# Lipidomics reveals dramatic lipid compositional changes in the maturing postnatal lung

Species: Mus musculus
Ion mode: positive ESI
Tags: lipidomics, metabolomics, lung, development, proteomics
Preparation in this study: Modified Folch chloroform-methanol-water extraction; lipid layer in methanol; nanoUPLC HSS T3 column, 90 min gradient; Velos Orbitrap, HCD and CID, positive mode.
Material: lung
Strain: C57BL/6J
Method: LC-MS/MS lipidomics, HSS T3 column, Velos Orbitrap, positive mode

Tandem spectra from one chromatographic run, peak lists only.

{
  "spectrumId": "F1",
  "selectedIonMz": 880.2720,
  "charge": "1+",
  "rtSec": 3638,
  "x": [163.0595,184.0715,223.0617,237.0773,238.0778,239.0738,311.0952],
  "height": [41,93,43,999,254,215,49]
}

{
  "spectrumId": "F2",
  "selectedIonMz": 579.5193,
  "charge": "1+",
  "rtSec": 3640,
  "x": [135.0821,151.1533,239.1953,240.1769,241.1544,247.1554,248.2019,249.1933,265.1951,266.2060,267.2321,313.1891,314.2390,315.2956,321.2187,322.3114,323.3026,505.4998],
  "height": [92,96,340,437,218,188,189,122,623,999,415,194,377,208,83,170,116,134]
}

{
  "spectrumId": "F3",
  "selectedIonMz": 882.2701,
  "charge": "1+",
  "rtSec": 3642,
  "x": [163.0581,184.0708,237.0772,238.0780,239.0737,240.0748,313.0895],
  "height": [47,70,999,426,531,106,41]
}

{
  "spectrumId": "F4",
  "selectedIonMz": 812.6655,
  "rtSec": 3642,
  "x": [184.1331,184.9104,605.4541,671.7411,714.8134,753.6819],
  "height": [999,47,165,64,57,337]
}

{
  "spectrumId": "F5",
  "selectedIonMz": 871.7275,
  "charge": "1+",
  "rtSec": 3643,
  "x": [184.0691,232.1235,575.5441,580.4375,583.3273,608.5830,685.7344,686.7053,687.3138,688.7323,791.9897,811.8777,812.6198,813.6240,827.6868,829.6130,853.8671,854.7769],
  "height": [442,72,71,73,74,76,138,769,109,169,68,289,999,531,119,85,278,209]
}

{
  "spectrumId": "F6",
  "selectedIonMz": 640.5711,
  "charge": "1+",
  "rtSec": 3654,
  "x": [339.2777,340.2921,341.2626,604.9387,605.5707,622.6091,623.5737],
  "height": [341,679,496,56,786,303,999]
}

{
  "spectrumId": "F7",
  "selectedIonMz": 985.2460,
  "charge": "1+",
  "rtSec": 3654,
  "x": [267.0211,281.0348,342.0328,343.0197,355.0977,356.0669,357.0942,358.1569,371.1895,372.1680,373.1490,431.0943,444.9879,446.0128,447.2275,448.1066,521.1549,802.6892],
  "height": [389,339,553,345,990,662,999,360,440,698,447,476,535,535,514,406,599,758]
}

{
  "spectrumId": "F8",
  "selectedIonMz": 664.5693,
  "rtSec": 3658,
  "x": [305.2434,306.2937,341.2835,342.3717,343.3213,362.3154,363.2592,551.4240,552.4244,607.4718,608.3875,629.5471,646.6044,647.5696],
  "height": [45,58,163,343,198,47,42,50,132,167,999,91,184,711]
}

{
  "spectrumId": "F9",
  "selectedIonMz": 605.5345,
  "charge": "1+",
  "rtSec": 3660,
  "x": [149.1017,247.2712,248.2317,265.2020,266.1819,267.1842,321.3490,322.2120,323.2332,339.2767,340.2285,341.2200,364.3575,531.5644,549.4608,586.6512,587.5526,605.5301],
  "height": [62,96,88,359,361,177,66,111,69,73,172,125,72,148,65,75,487,999]
}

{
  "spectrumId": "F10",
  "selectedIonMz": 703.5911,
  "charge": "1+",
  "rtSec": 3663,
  "x": [183.9964,254.0561,267.0204,328.1784,340.4033,364.3022,365.2800,402.0871,643.5569,685.6385],
  "height": [999,42,66,43,80,309,181,67,72,268]
}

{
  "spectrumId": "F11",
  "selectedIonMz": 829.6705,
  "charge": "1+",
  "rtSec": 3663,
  "x": [183.9867,185.0820,465.2993,646.6538,769.6146,770.6631,786.5841,811.7389],
  "height": [999,52,106,87,55,255,266,206]
}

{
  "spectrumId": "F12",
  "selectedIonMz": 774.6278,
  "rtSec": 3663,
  "x": [184.0032,184.9470,237.0153,311.1018,355.0214,371.0864,496.3298,633.5801,756.7551],
  "height": [999,57,410,62,54,51,84,386,44]
}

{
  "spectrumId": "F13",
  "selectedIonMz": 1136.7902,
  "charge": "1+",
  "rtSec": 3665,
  "x": [632.6085,650.6797,956.7897,974.7905,1118.7305],
  "height": [364,99,95,102,999]
}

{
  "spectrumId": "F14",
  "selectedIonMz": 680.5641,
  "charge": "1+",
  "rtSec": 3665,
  "x": [379.2772,380.2991,381.3193,382.3086,383.2675,407.3378,408.3281,409.3124,573.5668,574.5229,575.5236,602.5175,603.5574,645.5874,662.7574,663.5843],
  "height": [100,176,327,372,251,127,314,281,43,145,653,42,349,145,55,999]
}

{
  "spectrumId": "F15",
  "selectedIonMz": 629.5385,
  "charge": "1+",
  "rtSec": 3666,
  "x": [215.1048,269.1842,270.2048,271.1790,287.2058,288.1839,289.1549,295.1965,313.1903,326.1921,341.2643,342.2638,343.2501,344.2454,387.2486,389.2699,537.5032,611.5939],
  "height": [109,385,317,98,463,448,91,219,603,105,736,999,507,176,744,853,92,989]
}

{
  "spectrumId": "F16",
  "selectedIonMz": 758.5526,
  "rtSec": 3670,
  "x": [183.9941,364.1903,365.2901,366.2782,391.3157,392.3278,393.2692,394.2595,420.3392,421.2898,422.2953,617.5636,740.5533],
  "height": [644,58,104,93,44,157,183,119,51,114,60,999,99]
}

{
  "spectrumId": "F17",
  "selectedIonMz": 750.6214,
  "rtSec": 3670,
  "x": [146.9806,184.0719,185.0755,186.0762,626.5796],
  "height": [46,999,236,103,425]
}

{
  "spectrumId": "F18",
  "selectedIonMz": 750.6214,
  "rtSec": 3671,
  "x": [183.9715,184.9475,185.9634,364.2032,626.5612],
  "height": [498,145,64,58,999]
}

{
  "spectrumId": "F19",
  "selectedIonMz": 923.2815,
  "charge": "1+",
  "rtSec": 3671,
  "x": [124.9988,149.0435,184.0719,225.0409,281.0484,285.0081,286.0081,299.0606,300.0580,341.0118,355.0681,356.0688,359.0244,360.0288,589.6652,701.0178,705.0851,877.6714],
  "height": [92,111,999,112,104,320,105,199,85,113,178,121,232,134,72,63,65,65]
}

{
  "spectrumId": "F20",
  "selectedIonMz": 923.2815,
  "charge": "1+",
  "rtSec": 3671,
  "x": [266.9357,267.9269,280.9381,324.9619,340.9319,342.0378,355.0500,356.0264,371.0167,372.0662,429.0264,430.1472,445.0504,446.0541,504.1442,519.1221,520.1251,905.6890],
  "height": [256,154,259,109,446,268,699,480,999,744,421,357,803,741,133,263,217,110]
}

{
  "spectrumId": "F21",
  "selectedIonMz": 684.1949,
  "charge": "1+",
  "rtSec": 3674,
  "x": [95.0850,149.0437,167.0541,221.0826,223.0616,225.0410,239.0930,281.0486,285.0074,299.0595,324.9839,341.0153,355.0673,359.0256,400.9808,418.9913,429.0856],
  "height": [41,424,158,352,62,428,213,124,369,205,59,469,262,999,120,106,47]
}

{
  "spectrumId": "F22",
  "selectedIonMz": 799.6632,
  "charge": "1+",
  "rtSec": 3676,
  "x": [184.0311,185.0036,659.7097,782.7041],
  "height": [999,135,112,167]
}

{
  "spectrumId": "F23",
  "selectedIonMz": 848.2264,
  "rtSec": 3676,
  "x": [184.0410,207.0052,237.0183,311.0481,341.0677,355.0378,371.0665,385.1068,429.0906,445.0661,459.2155,533.1154,707.6482,788.5607],
  "height": [139,93,999,130,54,126,113,65,108,127,70,44,86,88]
}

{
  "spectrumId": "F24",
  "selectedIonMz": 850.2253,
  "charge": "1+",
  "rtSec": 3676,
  "x": [184.0718,185.0751,237.0775,238.0782,239.0740,311.0969],
  "height": [916,73,999,251,248,41]
}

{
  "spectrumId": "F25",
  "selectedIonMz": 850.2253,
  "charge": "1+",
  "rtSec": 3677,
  "x": [184.0064,207.0604,237.0039,238.0367,239.0317,311.1299,312.1339,313.0453,355.1251,357.0336,371.1466,373.1372,385.0937,431.1531,446.0838,447.1209,708.7942,709.6998],
  "height": [375,99,999,288,287,134,52,48,95,81,99,61,47,61,52,81,114,313]
}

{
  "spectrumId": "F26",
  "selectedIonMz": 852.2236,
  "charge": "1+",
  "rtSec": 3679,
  "x": [184.0717,185.0749,237.0774,238.0780,239.0739,240.0745,241.0715,313.0923],
  "height": [828,64,999,435,595,102,40,40]
}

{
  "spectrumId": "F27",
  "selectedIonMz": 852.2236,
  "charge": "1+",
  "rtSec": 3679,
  "x": [184.0515,207.0698,237.0357,238.0286,239.0262,240.1283,241.1232,311.1395,313.1302,357.0795,373.1033,431.1606,447.1396,461.1768,710.6705,711.6598,792.5883,793.5752],
  "height": [301,104,999,638,796,189,110,92,147,167,114,92,163,80,130,128,555,365]
}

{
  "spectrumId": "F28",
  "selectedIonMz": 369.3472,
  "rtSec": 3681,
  "x": [113.1074,135.1149,147.1157,161.1307,161.9365,164.9264,229.1964,298.3073,327.0733,327.2963,369.3526],
  "height": [50,104,133,115,56,61,71,51,144,57,999]
}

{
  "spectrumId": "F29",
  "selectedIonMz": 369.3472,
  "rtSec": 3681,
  "x": [81.0474,135.1310,147.0540,163.1959,175.1371,179.1422,203.1189,243.1626,259.3069,281.0169,287.3548,295.2418,309.1612,310.1696,313.2290,326.8915,351.2522,352.1818],
  "height": [127,292,238,245,156,129,226,394,211,158,377,247,203,189,136,297,999,374]
}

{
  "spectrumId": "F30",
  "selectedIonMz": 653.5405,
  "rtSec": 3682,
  "x": [171.0158,199.0442,201.1433,213.0422,267.2495,295.1955,313.1942,341.2618,351.2438,356.3279,367.2896,369.2386,385.2464,561.5276,576.4609,579.5403,597.5325,635.5692],
  "height": [142,150,105,167,134,610,652,947,252,107,195,999,245,253,109,241,149,413]
}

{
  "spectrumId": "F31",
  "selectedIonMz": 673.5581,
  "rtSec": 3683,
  "x": [221.0759,281.0920,281.9999,283.0260,296.1586,313.2223,314.2129,315.2159,341.2646,342.2805,343.2449,370.1978,371.1842,387.3222,388.2742,389.2780,654.6398,655.5263],
  "height": [82,97,91,78,100,233,295,179,244,476,247,108,75,191,327,225,80,999]
}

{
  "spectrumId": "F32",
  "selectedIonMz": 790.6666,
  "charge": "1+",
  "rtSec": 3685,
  "x": [184.0718,185.0754,186.0761],
  "height": [999,210,133]
}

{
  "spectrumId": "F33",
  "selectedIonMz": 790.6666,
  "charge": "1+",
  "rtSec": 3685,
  "x": [184.0061,185.0203,186.0104,772.7264],
  "height": [999,255,177,144]
}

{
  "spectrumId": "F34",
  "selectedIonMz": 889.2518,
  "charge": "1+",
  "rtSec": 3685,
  "x": [146.9806,184.0718,185.0759,683.5923,684.5931,705.5756,706.5766,829.5640,830.5682],
  "height": [579,999,56,95,134,334,289,68,51]
}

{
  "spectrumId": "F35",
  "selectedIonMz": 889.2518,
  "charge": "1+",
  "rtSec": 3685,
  "x": [705.6191,706.5632,829.5377,830.5265],
  "height": [158,139,999,593]
}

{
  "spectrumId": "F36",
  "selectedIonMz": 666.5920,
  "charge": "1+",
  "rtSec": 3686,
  "x": [338.2614,339.3079,340.2686,341.3602,366.3701,367.3231,368.3665,369.2834,395.3268,407.2801,547.4617,561.6153,610.4515,631.5802,647.7418,648.6667,649.5986,666.5971],
  "height": [55,83,69,58,88,111,78,158,123,65,60,62,49,990,49,253,999,76]
}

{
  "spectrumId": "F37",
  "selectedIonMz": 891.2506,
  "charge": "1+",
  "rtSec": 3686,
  "x": [184.0160,184.9228,262.0298,705.6960,707.5988,809.6821,831.6213,832.7013],
  "height": [999,113,60,45,71,89,337,79]
}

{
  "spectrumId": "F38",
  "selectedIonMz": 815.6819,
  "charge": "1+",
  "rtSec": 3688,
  "x": [184.0095,184.9952,185.9912,797.6647],
  "height": [999,276,68,233]
}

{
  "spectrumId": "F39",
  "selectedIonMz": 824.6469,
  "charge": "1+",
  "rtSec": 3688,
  "x": [183.9965,683.5840,765.6003,795.4946],
  "height": [999,666,166,62]
}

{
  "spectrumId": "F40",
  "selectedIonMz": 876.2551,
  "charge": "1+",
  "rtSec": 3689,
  "x": [184.0117,733.5913,734.6377,735.6407,799.2662,816.5835],
  "height": [174,68,999,821,81,43]
}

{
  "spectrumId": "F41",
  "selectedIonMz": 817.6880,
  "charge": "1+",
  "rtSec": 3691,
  "x": [184.0720,185.0755,186.0763,187.0799],
  "height": [999,255,229,43]
}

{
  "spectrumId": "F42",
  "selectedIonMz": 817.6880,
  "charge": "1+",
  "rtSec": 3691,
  "x": [184.0253,185.0052,186.0242,187.0964,758.6201,796.0172,799.6907],
  "height": [999,363,314,62,109,45,273]
}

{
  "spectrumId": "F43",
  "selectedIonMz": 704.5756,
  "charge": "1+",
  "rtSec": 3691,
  "x": [407.2932,408.2782,599.5021,600.5227,670.5303,687.7743,688.5645],
  "height": [217,298,45,382,67,57,999]
}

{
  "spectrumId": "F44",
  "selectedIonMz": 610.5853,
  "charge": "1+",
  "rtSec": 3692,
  "x": [262.2313,264.2288,355.0482,366.3447,593.5920],
  "height": [999,480,145,54,107]
}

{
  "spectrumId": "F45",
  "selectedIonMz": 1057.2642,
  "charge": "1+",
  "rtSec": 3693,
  "x": [251.0914,267.0258,281.1251,340.9744,342.9914,355.1512,356.1559,357.0995,371.1437,372.1989,373.1085,429.1790,430.1807,431.1023,445.1498,446.1781,447.0842,521.1958],
  "height": [256,513,499,504,299,791,547,671,999,508,512,627,336,347,899,454,383,370]
}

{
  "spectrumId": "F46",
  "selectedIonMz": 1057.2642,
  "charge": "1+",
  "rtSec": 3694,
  "x": [250.9616,266.9778,281.0585,327.9857,340.9735,342.0452,355.0051,356.0453,371.1150,372.1519,429.0999,430.1082,445.1190,446.1379,503.1592,519.2223,520.1848,1038.8142],
  "height": [203,427,262,117,472,191,999,488,700,483,664,149,275,431,117,105,155,104]
}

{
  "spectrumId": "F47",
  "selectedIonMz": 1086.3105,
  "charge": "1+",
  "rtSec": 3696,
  "x": [266.9910,281.0894,281.9878,340.9847,355.0770,356.1763,371.7395,429.1017,430.1756,446.3840,503.1783,504.1366,577.1738,578.1462,1022.1528,1037.2782,1038.2090,1052.3610],
  "height": [96,309,73,86,702,175,91,339,335,80,210,228,68,115,82,222,999,278]
}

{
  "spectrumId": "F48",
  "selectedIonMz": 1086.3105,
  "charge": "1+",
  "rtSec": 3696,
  "x": [267.0548,281.0234,341.0735,355.1077,371.1428,415.0646,429.0714,445.0799,503.1317,519.3031,576.8959,1037.0856,1051.2883,1067.8196],
  "height": [76,329,144,886,141,62,404,144,649,72,91,999,226,42]
}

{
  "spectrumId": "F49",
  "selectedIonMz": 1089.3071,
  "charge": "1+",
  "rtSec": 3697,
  "x": [268.9729,281.0703,355.0428,356.0884,357.0749,358.0970,429.0158,430.0222,431.0861,432.0804,503.0629,504.0929,505.1595,580.1363,1039.6667,1040.3217,1041.0851,1054.2203],
  "height": [103,199,289,378,318,177,195,245,129,152,207,194,195,99,494,999,103,521]
}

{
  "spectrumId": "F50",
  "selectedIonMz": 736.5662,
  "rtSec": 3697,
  "x": [184.0719,185.0755,186.0762],
  "height": [999,231,103]
}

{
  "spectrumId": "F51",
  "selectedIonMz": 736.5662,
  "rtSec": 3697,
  "x": [184.0159,185.0275,185.9718,426.4856,612.5941,706.8972],
  "height": [999,258,136,48,202,62]
}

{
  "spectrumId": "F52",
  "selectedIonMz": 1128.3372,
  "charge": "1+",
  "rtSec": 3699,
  "x": [354.9461,367.2647,430.2703,436.2715,465.0634,479.4334,498.3026,499.3822,500.4186,806.5582,819.9257,927.2450,1002.1383,1053.0920,1056.1681,1072.3253,1110.9813,1111.8350],
  "height": [139,96,110,102,241,138,885,600,184,999,880,103,127,143,163,105,507,129]
}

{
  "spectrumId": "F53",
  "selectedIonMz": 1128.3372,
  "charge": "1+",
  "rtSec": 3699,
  "x": [429.0887,477.9346,498.3470,499.2226,499.8310,502.5345,518.4669,523.5579,805.1224,814.7217,1067.8746,1084.9928,1109.7954,1111.1467],
  "height": [53,41,999,198,84,49,58,48,234,58,99,48,116,86]
}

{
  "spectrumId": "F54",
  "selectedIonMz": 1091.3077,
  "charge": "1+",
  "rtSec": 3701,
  "x": [268.9049,282.1247,340.9767,355.0542,356.0498,357.0819,358.0588,359.0279,430.1779,431.1122,446.2378,505.1924,506.1340,507.1283,1040.7911,1042.1317,1056.3954,1091.3141],
  "height": [83,102,122,117,135,321,172,84,109,216,87,81,103,85,107,702,245,999]
}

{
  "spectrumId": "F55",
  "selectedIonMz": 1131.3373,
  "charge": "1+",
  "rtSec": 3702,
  "x": [371.3090,498.3749,500.4603,504.4550,725.5636,764.7327,787.5479,788.7474,808.6310,820.6997,821.7664,863.0267,1069.1412,1069.9026,1076.9520,1100.9907,1113.0037,1113.9443],
  "height": [507,499,579,610,529,604,443,430,946,955,566,427,591,456,805,512,840,999]
}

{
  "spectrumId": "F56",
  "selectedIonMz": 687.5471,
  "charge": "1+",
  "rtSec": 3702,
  "x": [409.2891,430.1345,431.0553,432.0424,525.4417,543.4614,575.5331,581.5192,589.4247,599.5059,600.4639,669.5282,687.5570],
  "height": [42,41,94,66,125,83,66,46,64,999,60,290,59]
}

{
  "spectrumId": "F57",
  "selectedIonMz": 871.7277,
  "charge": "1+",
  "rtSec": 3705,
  "x": [184.0587,573.5219,686.6221,687.4385,688.7336,730.8506,731.6975,732.7505,811.7061,812.5513,813.6520,814.5588,828.6255,829.5411,835.8146,853.8833,854.8477],
  "height": [191,67,999,75,85,259,596,43,164,983,488,43,288,617,40,305,62]
}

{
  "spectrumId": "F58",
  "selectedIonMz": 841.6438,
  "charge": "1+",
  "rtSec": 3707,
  "x": [183.9893,184.9915,656.5695,782.6318,823.7042],
  "height": [999,182,167,45,105]
}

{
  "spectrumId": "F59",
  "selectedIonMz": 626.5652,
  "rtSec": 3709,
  "x": [313.2030,327.2867,339.2430,353.2590,591.5510,608.4507,609.4946],
  "height": [278,317,290,266,711,75,999]
}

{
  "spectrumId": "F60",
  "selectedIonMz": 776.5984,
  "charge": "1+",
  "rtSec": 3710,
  "x": [184.0242,185.0195,385.2324,392.3005,635.6033,652.6410],
  "height": [569,57,53,160,315,999]
}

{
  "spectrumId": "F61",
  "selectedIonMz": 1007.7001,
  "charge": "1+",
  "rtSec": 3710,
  "x": [374.0847,406.2688,421.3865,433.2443,552.6077,603.5239,622.9716,643.7205,646.6158,723.5875,742.6624,809.7239,824.7661,839.7198,919.6204,947.5526,989.8992,991.0447],
  "height": [175,175,159,131,162,91,189,138,109,154,165,163,999,131,152,133,218,250]
}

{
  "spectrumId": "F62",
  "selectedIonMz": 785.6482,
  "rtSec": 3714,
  "x": [184.0207,393.3226,394.3556,644.6304,726.4949,767.6514],
  "height": [999,77,40,809,217,185]
}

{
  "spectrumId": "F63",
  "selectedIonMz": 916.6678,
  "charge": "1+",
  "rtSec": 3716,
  "x": [183.9697,550.4127,568.4645,575.6532,588.4814,606.4143,731.6722,732.6664,733.6226,775.6462,819.6742,851.5444,856.6533,857.6366,858.5541,881.4807,898.7543,899.7777],
  "height": [999,400,354,116,218,604,722,239,711,144,134,129,850,922,205,184,590,137]
}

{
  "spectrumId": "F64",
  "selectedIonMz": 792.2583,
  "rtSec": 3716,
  "x": [184.0718,185.0755,186.0757,237.0774,238.0772,239.0738],
  "height": [999,161,69,104,43,64]
}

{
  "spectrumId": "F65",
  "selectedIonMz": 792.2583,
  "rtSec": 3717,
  "x": [183.9946,185.0037,185.9851,236.9875,238.0052,239.0650,240.0015,311.0126,313.0229,373.0707,607.6461,651.5398,773.7224],
  "height": [999,269,126,455,215,353,61,56,49,44,55,362,42]
}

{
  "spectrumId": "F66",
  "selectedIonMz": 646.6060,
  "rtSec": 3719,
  "x": [177.0663,271.1942,287.2234,288.1934,289.2350,341.3251,345.2992,361.1563,363.2878,555.5797,610.6631,616.7175,628.6220,629.5547],
  "height": [42,146,70,50,429,733,309,44,357,87,50,46,999,903]
}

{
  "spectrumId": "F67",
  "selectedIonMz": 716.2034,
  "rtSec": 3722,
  "x": [149.0435,167.0539,184.0715,211.0256,221.0820,223.0617,225.0408,227.0204,239.0929,269.0130,281.0490,283.0282,285.0071,285.0432,299.0593,341.0498,344.9731,359.0249],
  "height": [301,114,447,140,459,999,983,298,212,146,268,638,303,221,513,158,187,236]
}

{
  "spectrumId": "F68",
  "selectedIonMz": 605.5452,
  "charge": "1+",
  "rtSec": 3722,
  "x": [265.2574,271.2011,289.2394,345.3170,363.2573,365.2890,381.3345,495.4662,513.5227,531.5740,586.5884,587.5649],
  "height": [44,60,223,45,282,808,47,82,520,85,139,999]
}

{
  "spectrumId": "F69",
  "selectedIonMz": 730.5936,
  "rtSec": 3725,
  "x": [184.0277,339.2902,364.2350,367.2797,383.3201,384.3096,385.3184,392.2815,433.3381,435.3634,597.4965,695.5796,712.7418,713.5673],
  "height": [41,51,164,49,65,126,80,199,192,298,440,86,83,999]
}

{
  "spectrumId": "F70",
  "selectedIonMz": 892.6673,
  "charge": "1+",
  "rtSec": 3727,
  "x": [184.0028,184.9939,708.6426,875.6740],
  "height": [999,108,219,60]
}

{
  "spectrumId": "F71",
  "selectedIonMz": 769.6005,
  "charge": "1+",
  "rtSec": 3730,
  "x": [184.0107,586.5977,627.5370,628.5644,709.6969,710.5790,711.4885],
  "height": [472,161,66,999,47,670,47]
}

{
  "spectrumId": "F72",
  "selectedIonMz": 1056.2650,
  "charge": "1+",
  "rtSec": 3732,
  "x": [250.9290,266.9889,280.9700,324.9430,340.9715,355.0016,371.0168,429.0259,445.0980,503.0944,519.0730,593.1024],
  "height": [102,321,341,132,374,999,832,492,818,153,216,62]
}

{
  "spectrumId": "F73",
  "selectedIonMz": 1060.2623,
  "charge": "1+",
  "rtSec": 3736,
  "x": [268.1407,269.0015,280.9848,282.0624,341.0518,343.0548,355.0079,357.0609,357.9880,371.1108,372.2178,373.1580,431.1888,445.1472,446.1456,447.1254,448.3320,449.1651],
  "height": [313,322,366,340,537,311,902,999,332,850,641,968,676,516,582,883,517,325]
}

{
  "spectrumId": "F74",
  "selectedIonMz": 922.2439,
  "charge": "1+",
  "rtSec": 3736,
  "x": [206.9869,237.0480,238.0086,280.9792,311.0646,312.0328,355.0070,356.0232,371.0700,372.0745,385.0971,429.1483,430.0742,445.0869,446.0904,459.0987,534.2212,608.1908],
  "height": [73,999,359,40,160,73,115,99,92,88,44,63,52,72,57,49,40,42]
}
